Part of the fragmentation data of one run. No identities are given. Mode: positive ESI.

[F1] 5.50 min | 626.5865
(145.133,14);(147.117,6);(165.089,9);(166.089,10);(169.134,6);(206.972,6);(245.939,8);(247.933,9);(252.257,6);(282.280,18);(282.911,6);(290.923,7);(294.261,7);(295.981,9);(300.292,18);(305.953,7);(310.956,7);(313.234,8);(322.276,13);(323.276,9);(327.302,42);(328.307,19);(358.286,7);(396.321,10);(456.990,7);(475.993,7);(477.015,12);(544.981,11);(560.105,8);(571.295,7);(590.336,8);(600.327,7);(619.049,7);(623.038,100);(623.336,9);(624.041,57).

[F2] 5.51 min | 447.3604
(120.969,3);(130.096,3);(135.125,3);(142.123,3);(146.083,2);(148.049,3);(165.091,3);(180.087,3);(195.085,2);(263.161,3);(269.229,3);(282.290,3);(283.281,3);(284.288,3);(290.296,3);(303.037,3);(319.189,3);(320.303,3);(326.214,3);(334.140,3);(340.318,5);(345.712,4);(357.286,2);(364.322,2);(385.241,3);(400.033,3);(402.285,3);(408.794,3);(428.341,9);(430.258,2);(430.365,3);(431.320,3);(445.242,4);(445.279,4);(445.321,28);(447.361,100).

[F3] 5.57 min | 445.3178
(81.067,8);(85.029,12);(109.103,7);(130.087,6);(161.039,7);(165.090,8);(176.140,6);(178.161,6);(186.082,8);(215.150,6);(230.069,7);(230.109,7);(243.063,6);(257.037,6);(262.096,7);(271.195,14);(280.233,9);(282.286,6);(288.970,6);(290.216,10);(295.191,6);(300.208,10);(302.279,6);(303.178,6);(306.286,7);(388.297,7);(391.019,6);(391.717,7);(400.346,6);(406.161,9);(425.330,8);(430.369,6);(442.351,11);(443.184,6);(443.359,30);(445.320,100).

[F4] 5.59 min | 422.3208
(83.063,5);(95.060,23);(96.063,3);(112.088,20);(120.988,2);(121.104,2);(126.090,2);(140.080,3);(151.110,2);(159.123,2);(162.114,3);(162.981,2);(165.094,2);(175.148,2);(199.010,2);(201.009,2);(236.009,3);(241.892,2);(268.269,3);(273.236,3);(276.156,3);(281.289,2);(285.257,2);(312.143,2);(328.171,2);(343.135,2);(348.227,2);(384.254,2);(385.294,2);(386.351,2);(402.335,4);(404.307,5);(412.320,3);(419.789,5);(420.373,9);(422.323,100).

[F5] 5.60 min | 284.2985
(79.057,5);(81.071,4);(83.085,2);(85.062,2);(95.051,2);(95.088,7);(97.103,5);(109.103,5);(111.120,4);(121.110,2);(151.147,2);(165.171,3);(202.020,3);(211.204,3);(250.260,3);(252.272,6);(253.235,2);(253.275,14);(254.289,6);(256.266,8);(260.129,2);(264.274,12);(265.276,7);(266.285,3);(268.257,2);(282.283,100);(284.298,39).

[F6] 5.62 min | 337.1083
(95.060,1);(112.088,1);(133.089,1);(335.219,1);(335.270,1);(335.326,2);(337.109,100).

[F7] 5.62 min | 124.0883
(123.090,13);(124.047,3);(124.089,100).

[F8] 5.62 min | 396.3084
(77.010,5);(85.030,5);(93.074,6);(95.062,5);(123.116,6);(132.984,4);(133.087,10);(144.105,4);(147.091,5);(150.069,9);(155.964,5);(157.049,4);(171.037,4);(181.168,5);(188.079,4);(192.881,4);(195.125,4);(239.162,7);(254.202,6);(267.143,4);(272.179,4);(280.261,5);(289.160,5);(302.213,5);(303.280,6);(321.175,6);(332.258,4);(336.190,4);(337.112,5);(353.214,7);(375.231,4);(380.308,5);(386.709,7);(394.257,5);(394.316,10);(396.304,100).

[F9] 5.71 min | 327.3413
(83.085,1);(86.093,1);(89.104,1);(90.111,2);(95.086,2);(99.128,2);(105.071,1);(109.112,2);(116.110,2);(127.078,1);(129.072,1);(146.112,1);(148.084,1);(158.093,1);(169.192,1);(175.113,1);(182.069,1);(202.086,1);(203.141,1);(213.118,1);(217.057,1);(221.229,2);(232.090,2);(256.266,4);(265.223,1);(267.213,1);(288.919,1);(306.906,2);(308.306,5);(310.315,44);(311.193,3);(311.318,7);(312.318,3);(325.169,1);(325.239,2);(327.342,100).

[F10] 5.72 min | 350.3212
(83.066,2);(95.062,12);(96.065,1);(97.103,1);(112.088,25);(113.090,2);(117.085,1);(126.095,1);(127.114,1);(128.044,1);(134.099,2);(151.152,2);(181.091,2);(185.127,1);(190.984,1);(206.082,1);(211.112,1);(219.030,2);(228.077,1);(238.262,1);(246.045,1);(254.127,1);(273.995,1);(297.160,1);(304.112,1);(310.283,1);(318.980,2);(320.938,1);(322.335,1);(332.321,1);(334.313,7);(335.304,2);(336.322,1);(342.715,1);(348.313,1);(350.321,100).

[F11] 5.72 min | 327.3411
(85.028,2);(89.059,2);(91.057,1);(95.084,2);(97.105,3);(98.995,2);(99.116,2);(123.121,2);(159.009,1);(161.137,2);(172.955,2);(176.049,1);(179.161,1);(183.125,3);(207.111,2);(212.205,1);(226.871,2);(229.122,3);(231.078,2);(239.237,4);(253.149,1);(255.172,1);(256.161,3);(283.151,2);(302.229,3);(307.234,1);(309.174,2);(309.227,2);(310.315,59);(311.193,2);(311.322,18);(312.266,2);(312.329,2);(317.170,2);(325.282,2);(327.341,100).

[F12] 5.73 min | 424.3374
(85.028,3);(93.071,2);(95.061,30);(109.121,2);(112.087,26);(114.088,3);(187.158,3);(303.134,2);(340.301,2);(363.176,2);(404.317,2);(422.208,3);(422.320,100);(424.335,35).

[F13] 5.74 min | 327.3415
(84.081,3);(89.111,3);(95.084,3);(97.011,3);(111.117,2);(114.093,2);(121.082,3);(155.023,2);(159.096,2);(167.024,2);(169.098,2);(181.087,2);(185.064,2);(188.124,2);(217.207,2);(225.067,2);(225.117,2);(239.235,3);(249.170,2);(253.149,2);(286.073,2);(290.293,3);(308.296,3);(309.241,2);(309.273,3);(309.304,2);(310.314,70);(311.322,16);(325.159,3);(327.341,100).

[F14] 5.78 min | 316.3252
(81.068,3);(86.062,2);(95.085,2);(102.091,3);(104.056,2);(105.034,2);(106.048,2);(109.106,4);(123.119,2);(132.008,2);(135.082,2);(135.117,3);(149.023,2);(149.060,20);(150.066,2);(151.076,2);(167.088,2);(182.915,2);(184.099,2);(195.836,2);(223.161,1);(253.027,2);(260.208,2);(266.282,2);(268.305,17);(269.305,2);(271.288,2);(280.306,10);(281.311,2);(296.297,14);(297.298,4);(298.271,3);(298.314,69);(299.319,17);(314.310,8);(316.325,100).

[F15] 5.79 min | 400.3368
(81.068,2);(83.061,2);(85.028,7);(95.062,36);(96.067,5);(109.046,2);(112.088,36);(120.068,2);(121.100,4);(125.100,2);(138.094,3);(139.113,2);(165.088,3);(179.111,2);(183.134,3);(237.228,2);(243.082,2);(255.068,2);(265.272,2);(266.287,2);(271.109,2);(288.169,2);(295.292,2);(315.150,2);(329.211,3);(340.244,2);(357.289,2);(380.263,3);(380.321,3);(381.151,2);(381.727,2);(382.333,4);(383.341,2);(398.285,2);(398.327,32);(400.338,100).

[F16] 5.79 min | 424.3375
(95.061,26);(96.068,4);(112.088,37);(113.089,6);(123.081,2);(160.007,3);(165.097,3);(170.167,2);(173.137,3);(180.100,3);(279.202,2);(335.192,3);(336.194,2);(337.191,2);(339.218,2);(353.205,3);(405.319,3);(406.323,2);(420.669,2);(422.325,100);(424.336,52).

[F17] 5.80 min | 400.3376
(85.030,11);(86.031,2);(95.060,15);(96.067,1);(112.087,21);(113.089,3);(126.096,1);(133.103,1);(135.996,1);(137.101,1);(151.984,2);(161.131,2);(162.120,1);(175.144,2);(178.998,1);(201.165,1);(212.136,1);(220.973,2);(227.188,1);(235.078,2);(251.137,1);(263.150,1);(265.119,2);(278.140,2);(302.987,2);(323.899,2);(331.208,1);(347.175,1);(365.298,2);(369.016,2);(371.231,2);(382.333,4);(384.356,4);(395.406,1);(398.327,37);(400.336,100).

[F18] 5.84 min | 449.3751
(96.062,3);(110.100,4);(131.101,3);(144.114,2);(159.963,3);(165.126,3);(166.065,3);(180.108,3);(192.953,3);(223.153,3);(235.051,3);(238.097,3);(238.164,2);(241.158,2);(249.003,4);(280.267,2);(290.230,3);(320.233,2);(327.190,2);(363.346,3);(364.985,2);(378.682,3);(381.312,3);(384.253,2);(390.274,4);(398.333,5);(415.284,3);(415.326,3);(416.324,5);(418.195,3);(431.332,2);(432.348,4);(432.392,3);(446.325,4);(447.324,8);(449.377,100).

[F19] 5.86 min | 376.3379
(85.029,2);(95.061,36);(112.088,51);(113.088,4);(166.099,3);(374.321,100);(376.335,69).

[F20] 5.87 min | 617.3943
(87.043,3);(89.062,5);(185.954,3);(204.974,4);(206.973,3);(212.917,5);(229.926,3);(243.943,7);(245.940,11);(247.937,14);(264.208,4);(267.944,8);(277.090,12);(287.950,9);(290.933,6);(291.939,4);(292.923,4);(309.952,7);(311.953,4);(331.956,7);(349.961,5);(351.968,8);(353.963,5);(371.975,4);(393.979,7);(413.980,7);(415.974,4);(455.992,11);(476.001,4);(477.996,4);(525.351,11);(540.016,16);(557.287,4);(558.014,7);(615.459,4);(617.393,100).

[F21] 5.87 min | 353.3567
(95.064,8);(96.064,14);(98.037,6);(112.084,9);(113.094,13);(121.109,7);(123.078,4);(155.107,4);(169.988,3);(182.154,5);(195.125,5);(221.157,5);(233.080,4);(253.100,4);(275.214,5);(278.250,6);(280.267,5);(282.710,6);(283.126,4);(286.252,4);(293.211,5);(308.296,4);(320.241,4);(334.034,5);(334.317,5);(335.316,6);(336.330,40);(337.278,5);(337.339,5);(338.313,4);(341.247,4);(343.172,5);(347.191,4);(351.153,6);(351.324,100);(353.358,75).

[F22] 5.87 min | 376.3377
(83.061,1);(95.061,23);(96.065,2);(112.088,32);(349.324,2);(356.312,1);(374.321,68);(376.336,100).

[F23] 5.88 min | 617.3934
(185.953,6);(190.978,7);(191.961,8);(204.977,6);(210.928,8);(212.919,13);(225.937,6);(244.931,6);(245.943,12);(246.924,17);(247.931,9);(254.929,8);(269.945,17);(274.935,11);(277.096,15);(278.102,6);(287.949,15);(289.948,7);(291.943,9);(292.924,9);(302.309,9);(329.952,5);(373.968,8);(393.967,14);(395.971,8);(411.984,9);(413.988,7);(455.995,11);(475.996,13);(477.996,17);(494.011,6);(525.343,7);(540.011,36);(558.038,15);(598.321,8);(617.393,100).

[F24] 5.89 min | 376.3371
(95.061,19);(96.065,1);(112.089,24);(113.089,1);(349.323,1);(358.331,1);(374.320,44);(376.337,100).

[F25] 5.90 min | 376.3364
(95.061,14);(96.066,1);(112.088,25);(113.091,2);(304.047,1);(305.227,1);(317.217,1);(339.195,1);(349.327,1);(358.297,1);(358.323,1);(374.322,29);(376.337,100).

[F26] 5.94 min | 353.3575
(81.072,6);(94.074,6);(95.063,17);(95.087,5);(96.062,5);(100.076,6);(108.081,4);(109.102,10);(112.087,9);(113.092,9);(132.005,4);(135.121,5);(151.148,4);(164.112,7);(177.024,5);(195.190,4);(210.042,5);(221.192,4);(225.146,4);(249.113,5);(251.236,6);(258.077,3);(266.254,4);(278.149,5);(280.179,5);(290.292,5);(299.708,6);(308.925,4);(320.299,20);(322.755,4);(336.336,57);(337.115,5);(337.321,7);(351.184,7);(351.324,46);(353.359,100).

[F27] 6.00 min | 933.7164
(243.094,4);(261.105,7);(319.200,6);(337.209,41);(338.213,8);(339.198,5);(343.229,16);(344.232,3);(355.221,82);(356.224,12);(357.230,4);(373.232,10);(378.234,2);(631.430,3);(632.442,3);(635.462,100);(636.465,36);(637.468,8).

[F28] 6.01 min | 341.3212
(76.042,3);(81.072,3);(86.058,3);(86.094,12);(95.085,3);(103.116,3);(105.034,3);(109.107,3);(111.119,3);(114.092,45);(115.094,6);(131.068,3);(131.095,3);(131.119,45);(132.120,7);(138.066,3);(165.183,3);(186.053,3);(241.929,3);(255.243,3);(260.155,3);(261.218,3);(280.217,3);(281.071,3);(281.264,3);(282.279,7);(283.286,3);(299.306,7);(300.295,3);(322.167,4);(323.123,2);(324.333,19);(339.194,3);(339.252,5);(339.288,5);(341.321,100).

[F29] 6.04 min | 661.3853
(120.064,2);(164.065,2);(181.041,2);(183.816,2);(214.078,2);(216.062,2);(232.084,2);(232.137,3);(235.095,2);(249.082,3);(251.135,2);(258.165,2);(258.926,2);(316.335,3);(318.283,2);(335.088,2);(335.180,2);(337.208,2);(343.228,7);(349.251,5);(355.224,3);(361.204,4);(363.188,3);(363.296,2);(379.159,3);(388.726,2);(398.312,2);(399.400,2);(406.206,3);(427.685,3);(473.273,2);(631.860,3);(642.946,2);(658.378,4);(659.200,3);(661.382,100).

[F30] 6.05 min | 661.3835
(107.079,6);(122.101,4);(130.050,3);(196.079,3);(229.159,5);(231.128,4);(233.079,3);(245.078,4);(265.226,4);(269.135,3);(277.117,3);(298.298,5);(316.325,4);(334.936,3);(338.222,4);(338.311,3);(343.241,3);(347.150,3);(348.096,3);(351.186,3);(355.184,3);(356.231,3);(360.216,5);(361.245,5);(362.239,3);(363.100,4);(367.186,7);(390.268,3);(408.330,4);(482.347,3);(522.519,3);(525.320,3);(528.979,3);(658.512,4);(658.682,3);(661.383,100).

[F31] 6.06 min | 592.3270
(124.076,3);(180.104,26);(228.134,2);(241.143,3);(242.147,3);(259.155,3);(273.166,5);(299.142,11);(300.144,3);(301.158,100);(302.163,22);(303.175,30);(304.175,8);(305.184,2);(321.243,3);(333.188,2);(343.173,10);(465.232,3);(466.251,6);(467.242,6);(592.326,7).

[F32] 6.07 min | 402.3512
(95.060,20);(96.063,5);(112.088,19);(213.169,2);(283.262,5);(382.316,3);(383.319,2);(383.354,2);(384.345,5);(400.246,2);(400.337,100);(402.355,37).

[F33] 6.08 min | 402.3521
(85.028,4);(86.032,2);(92.073,7);(95.061,24);(112.089,37);(135.010,2);(163.078,2);(175.157,3);(201.155,2);(206.124,2);(335.203,2);(365.323,2);(382.335,4);(400.337,100);(400.393,2);(402.352,29).

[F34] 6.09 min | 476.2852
(80.949,7);(85.027,5);(113.142,8);(120.970,8);(125.002,5);(144.100,7);(153.124,6);(159.024,5);(168.117,6);(186.137,6);(189.086,8);(195.003,5);(223.086,6);(254.255,9);(285.253,6);(313.279,20);(325.251,8);(334.759,8);(339.082,5);(339.295,22);(340.241,6);(342.192,5);(350.936,6);(353.247,6);(382.432,5);(405.742,5);(415.233,19);(433.237,61);(434.250,17);(456.265,7);(457.255,5);(472.045,6);(473.321,9);(474.081,6);(474.327,16);(476.279,100).

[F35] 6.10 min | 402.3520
(83.086,4);(95.061,43);(95.087,2);(96.064,2);(112.087,33);(113.092,7);(123.096,2);(124.074,2);(137.138,2);(148.052,3);(175.088,3);(183.182,2);(191.104,2);(191.120,2);(201.188,4);(202.198,2);(209.130,2);(284.285,3);(305.256,3);(330.320,3);(340.273,3);(343.228,3);(364.326,2);(367.990,2);(384.338,4);(385.305,2);(399.320,2);(400.221,2);(400.337,100);(400.490,3);(402.352,55).

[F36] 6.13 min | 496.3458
(86.097,4);(104.108,32);(105.111,3);(125.002,7);(184.076,98);(185.079,7);(258.114,3);(313.277,4);(478.335,5);(496.347,100).

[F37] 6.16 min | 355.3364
(79.054,2);(85.085,1);(85.101,1);(86.098,10);(95.084,1);(103.126,2);(109.100,2);(120.082,1);(128.109,17);(129.108,3);(135.118,2);(145.102,2);(145.136,61);(146.139,6);(147.123,1);(165.166,1);(174.998,2);(177.126,1);(181.123,1);(189.169,1);(190.111,1);(211.204,2);(271.819,1);(296.298,5);(297.303,2);(313.326,2);(320.288,2);(331.316,1);(336.329,16);(337.333,5);(338.337,1);(353.356,18);(355.338,100).

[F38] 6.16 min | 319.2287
(79.057,5);(81.036,5);(96.089,5);(98.097,5);(107.038,5);(109.103,5);(113.135,4);(131.002,4);(133.101,7);(171.095,4);(191.149,4);(195.020,5);(198.972,12);(207.184,3);(226.161,4);(229.125,5);(244.158,4);(257.145,5);(264.211,3);(273.257,6);(275.159,22);(281.305,4);(283.265,4);(285.138,3);(291.196,4);(293.170,7);(299.318,51);(300.313,8);(302.142,3);(303.245,3);(315.802,4);(317.139,9);(317.215,3);(317.296,3);(317.329,50);(319.232,100).

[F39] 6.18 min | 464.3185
(85.028,4);(122.071,5);(133.097,4);(149.098,9);(156.045,4);(169.100,4);(213.253,5);(215.185,4);(233.181,4);(238.220,6);(278.202,5);(281.162,6);(282.252,5);(288.761,9);(299.865,4);(304.156,7);(311.314,4);(312.909,5);(313.265,5);(315.236,4);(321.232,4);(345.114,4);(359.127,5);(363.336,4);(371.686,6);(376.322,4);(395.376,5);(403.270,6);(425.187,6);(444.404,4);(445.169,4);(447.358,5);(462.275,7);(462.323,14);(462.417,11);(464.320,100).

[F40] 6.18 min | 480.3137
(81.070,10);(83.081,6);(97.066,6);(133.108,6);(135.114,8);(140.074,6);(151.087,11);(181.043,6);(195.012,6);(216.070,6);(247.246,8);(257.142,6);(275.147,6);(275.938,8);(295.156,7);(308.298,20);(335.265,6);(339.216,9);(339.295,100);(340.297,49);(341.309,22);(366.356,6);(399.176,6);(412.119,10);(419.275,11);(428.025,6);(429.656,6);(434.376,6);(439.292,7);(462.303,10);(472.756,6);(477.322,7);(478.280,11);(478.370,16);(478.444,22);(480.318,82).

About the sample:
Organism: Homo sapiens
Mass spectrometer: impact
Run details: method: C18 reverse phase, ESI positive, Maxis Impact HD; material: feces; clinical group: healthy; time: day 2; extract: ethanol-water (9:1)
Project: Malawi Legume Study
Tags: Stool, metabolomics
MassIVE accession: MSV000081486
